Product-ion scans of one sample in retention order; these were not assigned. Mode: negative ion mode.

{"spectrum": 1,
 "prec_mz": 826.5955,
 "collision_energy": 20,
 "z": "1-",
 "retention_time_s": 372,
 "peakList": [[112.9867, 4.9], [201.0742, 4.1], [259.2421, 4.8], [283.2619, 24.3], [303.2322, 61.6], [388.2827, 4.9], [435.0254, 6.2], [474.9987, 4.5], [480.3045, 3.6], [508.3391, 100.0], [572.9958, 4.5], [603.0371, 4.3], [699.1219, 5.2], [763.0807, 4.9]]}

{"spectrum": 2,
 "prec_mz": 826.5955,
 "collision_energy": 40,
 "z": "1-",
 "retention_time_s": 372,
 "peakList": [[146.9855, 7.3], [152.9913, 12.3], [154.0845, 7.7], [224.0450, 6.3], [234.0040, 5.5], [242.0794, 8.7], [259.2440, 14.1], [283.2602, 58.4], [284.7982, 5.3], [303.2330, 100.0], [304.2047, 13.3], [452.3099, 11.8], [471.0345, 7.1], [508.3372, 15.6]]}

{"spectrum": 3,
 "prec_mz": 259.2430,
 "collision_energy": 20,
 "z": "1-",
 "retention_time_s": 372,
 "peakList": [[104.9853, 3.1], [123.0003, 22.5], [158.1595, 3.6], [166.1445, 3.3], [172.1775, 5.2], [177.0240, 5.6], [190.9935, 49.7], [198.2454, 7.6], [213.1494, 100.0], [225.8303, 3.6], [242.2119, 3.6], [253.2762, 7.6], [255.3164, 3.1], [256.7183, 6.6]]}

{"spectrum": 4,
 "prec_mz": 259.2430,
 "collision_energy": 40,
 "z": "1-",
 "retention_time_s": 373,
 "peakList": [[113.9946, 6.0], [125.9404, 8.3], [141.0173, 4.9], [142.9893, 8.2], [183.8279, 7.3], [186.9284, 2.7], [187.8562, 3.3], [211.9518, 2.8], [212.0682, 9.3], [244.9956, 7.7], [253.2121, 100.0]]}

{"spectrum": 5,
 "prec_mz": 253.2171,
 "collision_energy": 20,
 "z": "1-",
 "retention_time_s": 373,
 "peakList": [[114.9435, 5.4], [114.9972, 100.0], [125.1380, 3.2], [146.9956, 12.2], [197.0196, 35.6], [224.0498, 8.3], [253.2147, 82.6]]}

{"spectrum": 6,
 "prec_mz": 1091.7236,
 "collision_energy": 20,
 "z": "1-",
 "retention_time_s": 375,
 "peakList": [[329.1584, 3.7], [508.3391, 100.0], [509.3411, 7.2], [567.2795, 2.7], [568.3643, 86.2], [569.3605, 6.5], [607.1334, 4.0], [662.0234, 3.0], [785.0360, 4.5], [828.0794, 3.3], [863.0602, 4.0], [919.8195, 3.3], [1031.6980, 2.8], [1073.0383, 4.1]]}

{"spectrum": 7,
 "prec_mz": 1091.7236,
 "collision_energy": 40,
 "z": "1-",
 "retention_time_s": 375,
 "peakList": [[150.9766, 5.2], [283.2632, 24.5], [295.0208, 4.3], [354.9907, 3.1], [365.3410, 3.2], [383.3564, 4.4], [396.9994, 4.5], [508.3414, 100.0], [568.3619, 2.7], [740.9564, 3.4], [752.0828, 3.7], [766.0654, 3.0], [868.5252, 3.5], [952.0790, 3.0]]}

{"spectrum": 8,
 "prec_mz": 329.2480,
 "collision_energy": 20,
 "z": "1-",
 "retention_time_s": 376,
 "peakList": [[100.1234, 10.5], [108.0955, 12.9], [111.9805, 16.1], [149.1702, 10.1], [153.9855, 11.4], [242.1361, 14.7], [245.0773, 100.0], [278.7744, 10.0], [286.1432, 15.7], [287.9634, 10.1], [298.0267, 14.3], [312.9552, 8.6], [326.2686, 21.4], [327.2935, 10.5]]}

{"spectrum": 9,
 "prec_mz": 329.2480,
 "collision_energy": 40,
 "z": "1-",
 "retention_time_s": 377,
 "peakList": [[123.0158, 41.5], [128.0640, 10.4], [183.1498, 38.1], [199.0058, 100.0], [216.2248, 22.8], [228.9893, 12.5], [243.1693, 29.0], [257.1139, 53.9], [265.1647, 14.5], [265.8061, 12.7], [307.0204, 31.7], [320.6723, 33.2], [324.8083, 13.4], [325.7037, 10.7]]}

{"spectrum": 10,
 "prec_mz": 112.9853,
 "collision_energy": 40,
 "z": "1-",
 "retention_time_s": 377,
 "peakList": [[109.0893, 100.0]]}

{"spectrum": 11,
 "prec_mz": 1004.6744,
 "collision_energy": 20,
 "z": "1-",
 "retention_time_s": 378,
 "peakList": [[112.9838, 7.2], [283.2603, 17.8], [284.2661, 6.7], [386.3716, 7.5], [480.3115, 100.0], [481.3149, 93.9], [482.3065, 12.1], [585.0498, 8.8], [738.9138, 6.5], [798.9173, 6.2], [810.9715, 5.9], [864.9897, 8.5], [945.0475, 5.4], [945.0790, 6.8]]}

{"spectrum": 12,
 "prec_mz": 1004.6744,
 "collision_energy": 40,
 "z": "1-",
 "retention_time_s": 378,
 "peakList": [[152.9980, 21.6], [283.2634, 72.1], [284.2685, 69.8], [378.9908, 10.9], [443.0344, 10.2], [480.3097, 100.0], [481.2791, 10.0], [481.3099, 28.1], [504.9940, 15.2], [566.9962, 14.1], [571.9733, 16.0], [700.9816, 10.9], [749.7109, 11.5], [770.0201, 10.2]]}

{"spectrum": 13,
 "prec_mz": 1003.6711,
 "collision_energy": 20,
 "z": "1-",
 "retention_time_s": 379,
 "peakList": [[274.0055, 3.9], [283.2594, 14.7], [440.9758, 2.2], [441.3178, 6.2], [480.3102, 100.0], [480.4402, 3.3], [480.7259, 2.4], [481.3105, 7.0], [581.0140, 2.4], [802.0954, 2.2], [857.9535, 2.0], [858.9988, 7.0], [1003.6741, 11.6]]}

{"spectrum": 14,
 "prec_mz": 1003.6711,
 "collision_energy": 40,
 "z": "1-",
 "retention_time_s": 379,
 "peakList": [[171.0095, 4.1], [196.0333, 28.9], [266.9811, 7.4], [283.1011, 4.3], [283.2638, 100.0], [419.2574, 3.3], [423.9982, 7.8], [430.9914, 3.8], [480.3075, 57.6], [481.3121, 6.9], [508.9734, 4.8], [547.2842, 5.6], [622.0443, 3.4], [663.0136, 4.7]]}

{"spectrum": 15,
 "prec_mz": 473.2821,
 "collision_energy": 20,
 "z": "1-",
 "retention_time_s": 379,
 "peakList": [[123.1508, 1.8], [235.0154, 3.2], [249.0133, 13.3], [255.9961, 5.4], [265.0114, 11.9], [267.1160, 6.0], [323.0257, 17.1], [328.0105, 4.1], [328.9827, 9.3], [333.0337, 4.4], [337.0388, 6.3], [372.9774, 5.7], [373.2722, 6.2], [473.2805, 100.0]]}

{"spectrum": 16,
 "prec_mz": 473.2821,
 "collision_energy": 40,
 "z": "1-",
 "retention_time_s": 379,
 "peakList": [[103.0409, 9.6], [139.0012, 11.8], [205.1586, 46.2], [234.9962, 8.3], [241.0110, 4.4], [263.0110, 14.5], [267.1941, 13.0], [295.0444, 11.9], [328.9830, 6.3], [399.2694, 7.5], [443.2388, 4.6], [455.9800, 9.1], [457.2534, 9.1], [473.2796, 100.0]]}

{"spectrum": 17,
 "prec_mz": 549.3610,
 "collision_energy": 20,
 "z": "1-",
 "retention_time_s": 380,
 "peakList": [[128.9970, 35.7], [152.9968, 37.7], [182.9910, 72.9], [206.9851, 40.3], [243.0035, 58.1], [265.9916, 39.3], [285.2738, 53.6], [322.9852, 35.2], [335.9998, 47.5], [362.0322, 33.8], [378.0511, 83.3], [481.3113, 100.0], [509.5984, 37.2], [510.0701, 33.1]]}

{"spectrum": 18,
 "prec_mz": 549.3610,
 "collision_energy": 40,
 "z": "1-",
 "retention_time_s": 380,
 "peakList": [[112.0131, 41.8], [190.9972, 35.5], [196.0400, 64.6], [212.9964, 100.0], [219.0095, 46.8], [234.9816, 31.5], [241.0036, 26.4], [260.9926, 32.5], [284.9981, 48.0], [286.0087, 39.5], [298.0036, 30.6], [360.9850, 48.3], [364.9777, 46.2], [469.9916, 28.4]]}

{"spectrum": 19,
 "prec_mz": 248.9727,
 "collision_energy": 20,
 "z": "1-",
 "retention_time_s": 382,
 "peakList": [[103.0705, 1.4], [132.0850, 2.4], [139.9788, 2.9], [175.9709, 2.9], [183.9270, 1.5], [201.9396, 2.6], [205.0098, 27.5], [226.9159, 4.3], [238.1332, 2.0], [248.9715, 100.0]]}

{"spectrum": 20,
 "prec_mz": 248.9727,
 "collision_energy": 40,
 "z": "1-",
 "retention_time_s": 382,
 "peakList": [[107.1156, 5.9], [116.9920, 100.0], [117.0136, 7.9], [131.9887, 2.8], [197.8713, 5.8], [210.1890, 2.4]]}

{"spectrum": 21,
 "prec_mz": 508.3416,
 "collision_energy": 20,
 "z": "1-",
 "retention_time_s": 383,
 "peakList": [[227.9993, 100.0], [279.0024, 87.5], [279.0307, 16.2], [293.2143, 9.7], [368.2382, 13.9], [389.3753, 6.6], [406.9327, 19.5], [476.4391, 12.9]]}

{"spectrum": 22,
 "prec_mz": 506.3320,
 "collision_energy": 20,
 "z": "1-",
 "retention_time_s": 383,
 "peakList": [[113.0604, 3.4], [196.0400, 5.5], [309.2781, 100.0], [377.0051, 2.9]]}

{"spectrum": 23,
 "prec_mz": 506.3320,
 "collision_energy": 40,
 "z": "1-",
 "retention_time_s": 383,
 "peakList": [[254.9790, 8.1], [297.0139, 13.0], [309.2805, 100.0], [309.6983, 2.4], [368.9725, 5.6], [414.2887, 6.3]]}

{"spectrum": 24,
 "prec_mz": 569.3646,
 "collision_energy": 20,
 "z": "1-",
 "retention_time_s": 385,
 "peakList": [[113.0223, 4.1], [139.0736, 11.7], [224.0710, 8.6], [283.2632, 67.7], [284.2705, 100.0], [285.2686, 6.7], [285.9257, 2.0], [308.9849, 14.9], [314.0884, 4.6], [417.0042, 6.3], [425.0290, 12.4], [509.3419, 67.5], [509.8572, 4.8], [515.6515, 3.2]]}

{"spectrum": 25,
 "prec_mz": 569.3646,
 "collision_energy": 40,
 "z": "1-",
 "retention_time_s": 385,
 "peakList": [[143.0688, 65.2], [227.8439, 6.1], [266.9721, 49.0], [283.2599, 61.5], [283.3331, 3.8], [284.2627, 100.0], [285.2722, 33.9], [315.0009, 47.5], [315.1059, 4.1], [341.1934, 34.3], [353.9832, 70.9], [364.9823, 42.6], [392.0159, 43.1], [451.7190, 8.8]]}

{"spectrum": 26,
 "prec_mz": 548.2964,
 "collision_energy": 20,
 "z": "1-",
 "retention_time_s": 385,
 "peakList": [[113.0570, 11.9], [115.0749, 6.1], [139.0159, 8.4], [187.0012, 4.6], [196.0374, 11.2], [217.9876, 4.4], [228.1300, 5.9], [283.2648, 100.0], [289.0288, 7.1], [307.3021, 7.0], [417.1474, 7.3], [465.0490, 4.4], [480.3070, 16.8], [512.1299, 10.1]]}

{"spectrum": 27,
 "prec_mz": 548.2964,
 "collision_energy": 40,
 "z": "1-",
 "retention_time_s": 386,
 "peakList": [[106.9930, 25.8], [172.9997, 23.7], [196.0401, 39.0], [216.0239, 34.9], [254.9843, 19.6], [264.9856, 35.0], [276.9993, 24.7], [283.2613, 100.0], [314.9894, 16.6], [325.9923, 12.6], [326.9902, 52.4], [330.9821, 20.7], [364.9788, 12.1], [450.9440, 9.1]]}

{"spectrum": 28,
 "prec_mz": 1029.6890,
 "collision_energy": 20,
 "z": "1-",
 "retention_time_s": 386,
 "peakList": [[160.9969, 3.5], [189.9449, 10.6], [216.9903, 11.3], [283.2646, 8.4], [309.2644, 6.0], [463.2872, 3.9], [480.3087, 100.0], [480.7610, 4.8], [547.0012, 5.7], [594.0513, 4.1], [678.5200, 5.0], [803.1029, 6.1], [825.9920, 6.0], [983.6000, 4.0]]}

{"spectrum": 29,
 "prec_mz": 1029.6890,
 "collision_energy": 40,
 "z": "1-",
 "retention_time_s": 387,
 "peakList": [[127.0377, 14.3], [191.1070, 13.3], [196.0367, 10.8], [254.9819, 10.6], [257.0201, 9.6], [265.1037, 13.6], [283.2653, 55.0], [309.2729, 9.5], [480.3115, 100.0], [661.0291, 8.5], [713.9737, 13.4], [738.4016, 9.0], [825.0251, 13.9], [1009.0140, 9.1]]}

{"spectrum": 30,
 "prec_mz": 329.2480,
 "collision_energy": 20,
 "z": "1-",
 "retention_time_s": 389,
 "peakList": [[108.9803, 4.0], [111.0421, 32.9], [117.9595, 5.3], [182.9850, 65.1], [208.1525, 5.3], [260.9914, 100.0]]}

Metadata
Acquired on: Agilent 6560 Ion Mobility
Preparation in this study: Cell lysis, methanol protein precipitation, MTBE liquid-liquid extraction with SPLASH LIPIDOMIX; hydrophobic phase analysed by reversed-phase LC-MS (Hypersil GOLD aQ) on Agilent 6560 ion mobility, negative mode.
Run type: pooled QC
Method: negative mode, DDA, reversed phase lipidomics
This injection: material: Kidney; chromatography: Reversed phase; Thermo Hypersil GOLD aQ (100 x 2.1mm,1.9um)
Study: Hypertonic stress promotes intracellular lipid accumulation via glutamine anaplerosis
